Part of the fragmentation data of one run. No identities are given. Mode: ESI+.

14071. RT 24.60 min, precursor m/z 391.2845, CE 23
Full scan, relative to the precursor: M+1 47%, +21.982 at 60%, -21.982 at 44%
59.7528:751; 63.7710:900; 75.5003:895;
75.8513:835; 146.5643:857; 189.9281:817;
208.6905:847; 231.5043:999; 311.2278:910;
385.0217:985

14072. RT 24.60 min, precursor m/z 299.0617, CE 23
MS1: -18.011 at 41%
73.0522:396; 105.9188:475; 172.8477:443;
225.1282:558; 299.0612:999

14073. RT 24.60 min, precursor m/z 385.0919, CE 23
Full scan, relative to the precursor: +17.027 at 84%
52.4056:173; 62.6508:210; 71.8256:206;
102.5003:170; 110.8372:178; 127.6479:195;
202.0655:426; 240.2490:195; 306.4217:172;
385.0916:999

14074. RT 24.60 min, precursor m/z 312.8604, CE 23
135.1676:134; 182.9022:999; 299.0619:237;
312.8610:349

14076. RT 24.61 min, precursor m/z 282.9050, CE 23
61.9890:902; 64.0608:999; 210.8242:830;
213.2632:859; 277.9545:932

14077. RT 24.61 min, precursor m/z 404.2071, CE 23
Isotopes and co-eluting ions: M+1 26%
74.8911:848; 214.8356:885; 306.2809:999;
318.0995:905; 372.2992:943

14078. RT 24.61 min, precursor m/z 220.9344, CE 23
58.0346:204; 90.9766:999

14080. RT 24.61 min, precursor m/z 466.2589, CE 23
53.9850:964; 64.9981:887; 112.9440:925;
115.9761:999; 170.0515:844; 170.9376:897;
186.2289:908; 296.0552:981

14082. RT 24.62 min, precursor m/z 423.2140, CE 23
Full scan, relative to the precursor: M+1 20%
62.8966:79; 70.9703:72; 87.9571:78;
107.9651:84; 187.8568:73; 241.9705:70;
305.8848:72; 423.2145:999

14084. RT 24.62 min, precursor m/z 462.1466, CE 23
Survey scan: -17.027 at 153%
54.9701:946; 59.0173:878; 95.0944:999;
211.1274:910; 221.7455:990; 223.2571:943

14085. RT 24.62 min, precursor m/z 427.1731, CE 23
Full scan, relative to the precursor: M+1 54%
56.9871:137; 60.0715:123; 112.0586:130;
174.9704:151; 334.9284:129; 335.9755:143;
427.1716:999

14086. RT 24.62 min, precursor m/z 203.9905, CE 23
50.9376:151; 88.9783:177; 203.9909:999

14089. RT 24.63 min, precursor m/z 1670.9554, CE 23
166.9796:536; 186.7777:550; 202.0888:999;
366.6896:530; 575.3315:606; 1063.8030:597;
1552.9535:592

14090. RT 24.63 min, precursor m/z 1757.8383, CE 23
156.2127:999; 168.5891:968; 295.0710:821;
1141.9498:950; 1314.7256:939; 1418.2427:901;
1681.0623:963

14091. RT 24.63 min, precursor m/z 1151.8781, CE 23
200.8682:999; 249.8026:862; 278.9867:827;
322.2448:836; 325.2310:839; 918.8008:887

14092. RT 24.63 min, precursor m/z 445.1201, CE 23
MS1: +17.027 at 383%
51.9599:539; 75.0963:440; 135.8393:469;
287.2419:443; 359.0283:999

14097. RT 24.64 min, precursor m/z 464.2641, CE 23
52.0041:826; 80.9768:763; 187.8756:999;
223.1665:858; 267.1632:904; 330.1176:996

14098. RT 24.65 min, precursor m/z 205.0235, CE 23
88.9782:275; 97.8763:120; 111.8539:118;
205.0231:999

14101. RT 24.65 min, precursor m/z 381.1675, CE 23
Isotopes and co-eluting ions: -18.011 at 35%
85.9607:65; 94.8969:75; 96.1213:74;
106.0845:78; 123.8335:86; 163.1652:69;
163.1866:82; 312.8604:167; 381.1673:999

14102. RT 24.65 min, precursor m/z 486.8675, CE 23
202.0658:999; 253.3095:564; 269.9501:618;
339.9066:610

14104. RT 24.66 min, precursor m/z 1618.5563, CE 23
151.7794:914; 204.0329:789; 256.7754:932;
457.9774:845; 658.4509:999; 948.9059:961;
994.0147:926; 1243.7639:974

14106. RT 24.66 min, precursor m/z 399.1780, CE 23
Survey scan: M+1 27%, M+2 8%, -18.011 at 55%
81.0520:30; 229.8817:22; 332.6947:22;
376.9026:25; 382.9297:33; 399.1776:999

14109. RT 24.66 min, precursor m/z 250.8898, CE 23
65.3019:441; 84.7386:475; 135.0806:999;
163.3454:492

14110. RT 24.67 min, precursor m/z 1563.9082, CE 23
154.0503:692; 219.2740:999; 254.1801:714;
379.1866:787; 380.8554:708; 433.8887:759;
572.1987:718; 780.8083:753; 1022.4238:748;
1075.1753:772; 1094.3839:912; 1404.1696:819;
1463.1117:872

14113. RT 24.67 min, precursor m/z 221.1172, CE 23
88.9835:77; 90.9766:280; 143.1000:66;
145.1736:57; 170.9355:70; 221.1171:999

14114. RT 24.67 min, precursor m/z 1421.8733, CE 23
273.8435:908; 279.0733:856; 345.0596:924;
366.8885:999; 681.8400:940; 1196.2617:935;
1215.5463:887

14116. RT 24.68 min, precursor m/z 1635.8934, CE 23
356.8881:628; 488.0300:701; 986.3307:725;
988.0125:685; 1178.4843:756; 1301.6133:999

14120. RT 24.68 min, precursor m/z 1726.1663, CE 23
190.0051:850; 196.3103:806; 246.7237:792;
484.5078:801; 612.5754:905; 752.2223:880;
814.7288:999; 1137.4412:987

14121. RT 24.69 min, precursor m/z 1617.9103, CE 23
151.3517:636; 164.7381:665; 244.4895:685;
249.7522:796; 364.1734:660; 670.0607:761;
896.1434:702; 932.3076:784; 1096.7526:774;
1253.5527:999

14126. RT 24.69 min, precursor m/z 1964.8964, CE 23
205.4227:806; 220.0772:784; 243.1753:818;
247.6616:902; 491.7179:972; 512.6727:999;
523.2974:871; 883.6410:931; 887.3298:926;
1194.5282:800; 1612.5128:880; 1897.9260:909

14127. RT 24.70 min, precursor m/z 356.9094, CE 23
73.9757:474; 75.0337:517; 132.1287:528;
159.0004:501; 202.0657:999

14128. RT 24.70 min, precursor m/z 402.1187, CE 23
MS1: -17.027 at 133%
78.0866:474; 119.9719:421; 176.8919:445;
187.8165:444; 202.0653:999; 316.9254:461

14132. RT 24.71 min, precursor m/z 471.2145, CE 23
56.9156:194; 182.1229:242; 265.0690:232;
471.2161:999

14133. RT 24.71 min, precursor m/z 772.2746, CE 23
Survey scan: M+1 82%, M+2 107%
80.9479:775; 88.9783:999; 95.8619:643;
184.0031:726; 220.1508:817; 243.2477:816;
292.7483:687; 568.3000:763; 667.6604:886

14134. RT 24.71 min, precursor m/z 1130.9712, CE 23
131.6043:926; 132.7494:763; 136.3529:741;
180.4317:999; 185.0024:873

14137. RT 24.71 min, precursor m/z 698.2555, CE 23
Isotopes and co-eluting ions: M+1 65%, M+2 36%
130.0912:370; 187.8233:353; 207.2463:306;
221.0849:553; 239.0951:803; 295.1037:999;
320.7446:442; 369.1219:511; 568.2677:349

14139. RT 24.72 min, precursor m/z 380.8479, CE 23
110.0645:363; 198.0463:327; 247.7959:328;
312.8606:999

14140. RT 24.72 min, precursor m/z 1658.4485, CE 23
229.3132:766; 251.0919:799; 264.0564:781;
483.9294:937; 557.4294:999; 1135.3759:855;
1195.0697:937

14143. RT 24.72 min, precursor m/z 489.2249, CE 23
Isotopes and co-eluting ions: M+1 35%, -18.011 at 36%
63.9357:61; 130.1478:75; 150.8147:60;
160.1487:55; 180.8033:67; 215.7773:71;
418.9972:71; 425.1980:60; 489.2251:999

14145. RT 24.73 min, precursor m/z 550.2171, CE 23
76.0929:930; 125.1623:903; 217.1615:942;
259.0193:845; 413.2745:817; 540.6709:999

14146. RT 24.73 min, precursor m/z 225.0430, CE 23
82.9952:344; 106.0850:316; 128.9227:387;
147.8199:357; 197.1109:374; 225.0427:999

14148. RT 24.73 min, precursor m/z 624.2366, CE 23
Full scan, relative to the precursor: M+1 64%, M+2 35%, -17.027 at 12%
74.4683:997; 77.5045:999; 79.4567:860;
224.6836:828; 256.0818:955; 295.1046:979;
303.4904:884; 487.3895:911

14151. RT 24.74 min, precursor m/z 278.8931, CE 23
149.0096:899; 171.8953:939; 210.8088:999

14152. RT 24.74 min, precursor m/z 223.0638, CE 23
139.0712:218; 213.1293:185; 223.0632:999

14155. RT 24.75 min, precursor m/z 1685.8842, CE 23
188.7415:777; 203.0712:726; 277.3737:762;
337.4272:829; 401.7242:721; 1105.6281:880;
1605.8549:999

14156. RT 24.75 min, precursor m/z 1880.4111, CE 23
202.0887:999; 203.9332:541; 267.0280:516;
460.7547:511; 560.5851:497; 878.6579:568;
1045.1134:525; 1492.9880:516; 1504.4490:534;
1811.9565:606

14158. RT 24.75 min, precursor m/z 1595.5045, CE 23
156.7194:907; 170.8348:866; 181.6407:701;
196.8305:792; 235.3967:846; 378.5677:800;
814.5453:797; 899.6901:875; 1057.1871:788;
1088.8914:999

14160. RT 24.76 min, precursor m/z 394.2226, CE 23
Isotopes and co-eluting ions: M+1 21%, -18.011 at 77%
61.0587:999; 88.9780:907; 91.9011:981;
112.8879:778; 122.9206:786; 174.2220:865;
217.0276:987; 326.6835:774; 328.0589:805

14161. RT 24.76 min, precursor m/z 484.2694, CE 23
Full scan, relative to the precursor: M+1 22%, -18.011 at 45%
179.1921:525; 202.0889:799; 337.4194:444;
484.2719:999

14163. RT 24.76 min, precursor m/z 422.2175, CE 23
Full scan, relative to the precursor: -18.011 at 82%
68.4734:670; 78.5168:640; 96.0444:671;
133.2366:604; 170.6619:649; 183.7292:622;
202.0656:999

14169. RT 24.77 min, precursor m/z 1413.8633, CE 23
241.0287:922; 262.0843:830; 292.8836:999;
350.6773:909; 419.2967:928; 700.1570:950;
716.4602:999; 757.9274:904; 1023.2833:937;
1035.0900:968; 1355.9670:988

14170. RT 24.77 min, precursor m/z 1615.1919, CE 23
164.4476:595; 177.6331:510; 202.0889:999;
322.0606:599; 325.9508:569; 511.1310:550;
560.2573:582; 1051.6741:518; 1586.7760:618

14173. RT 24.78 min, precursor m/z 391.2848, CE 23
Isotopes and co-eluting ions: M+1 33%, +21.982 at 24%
67.0427:499; 76.0263:547; 80.9478:511;
120.0437:524; 202.0890:999

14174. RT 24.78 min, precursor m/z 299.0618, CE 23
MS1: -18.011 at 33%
79.0560:678; 88.0835:649; 129.8624:754;
146.8694:661; 159.1740:690; 282.9933:678;
299.0614:999

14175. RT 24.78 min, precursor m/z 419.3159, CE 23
83.9918:547; 136.9111:640; 159.1940:547;
170.0088:498; 267.8004:547; 282.9049:757;
350.8925:999; 352.1967:605; 408.8700:618

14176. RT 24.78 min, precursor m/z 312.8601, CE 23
75.8817:153; 182.9025:999; 185.9560:160;
188.8859:149; 256.8706:179; 287.3156:136;
312.8607:370

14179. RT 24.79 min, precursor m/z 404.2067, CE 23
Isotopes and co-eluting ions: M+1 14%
81.0540:999; 82.9713:858; 103.9486:919;
117.9444:921; 243.0560:915

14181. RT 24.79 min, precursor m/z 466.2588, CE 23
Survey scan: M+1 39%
69.0929:958; 84.9831:753; 107.9928:999;
306.8659:819

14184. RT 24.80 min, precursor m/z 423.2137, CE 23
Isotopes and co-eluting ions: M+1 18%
111.9488:65; 208.2456:67; 302.7138:72;
349.0226:71; 423.2139:999

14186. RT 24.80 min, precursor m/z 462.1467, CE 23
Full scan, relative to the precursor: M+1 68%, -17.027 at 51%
192.9218:875; 218.2539:842; 256.2058:999;
293.0333:791

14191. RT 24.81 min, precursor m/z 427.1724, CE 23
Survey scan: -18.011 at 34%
65.0421:224; 71.0406:206; 251.7761:211;
349.8761:215; 354.7856:258; 409.7158:197;
427.1711:999

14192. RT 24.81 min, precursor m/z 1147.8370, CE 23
176.1678:888; 248.0531:746; 319.6732:793;
329.3965:786; 385.1340:782; 867.2426:827;
1047.4927:999

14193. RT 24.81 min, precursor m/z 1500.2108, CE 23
152.5903:746; 157.9272:707; 166.2040:951;
166.9933:820; 185.7660:762; 357.3951:983;
483.1922:792; 541.8206:901; 1039.7728:995;
1389.1244:999

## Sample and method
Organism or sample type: Homo sapiens
Acquired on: Thermo Orbitrap Exploris 240
Strain: HFF-hTERT fibroblasts
Material: cultured fibroblast cells
Treatment: HCMV infection (TB40/E-GFP)
Time: 24 hours post infection
Sample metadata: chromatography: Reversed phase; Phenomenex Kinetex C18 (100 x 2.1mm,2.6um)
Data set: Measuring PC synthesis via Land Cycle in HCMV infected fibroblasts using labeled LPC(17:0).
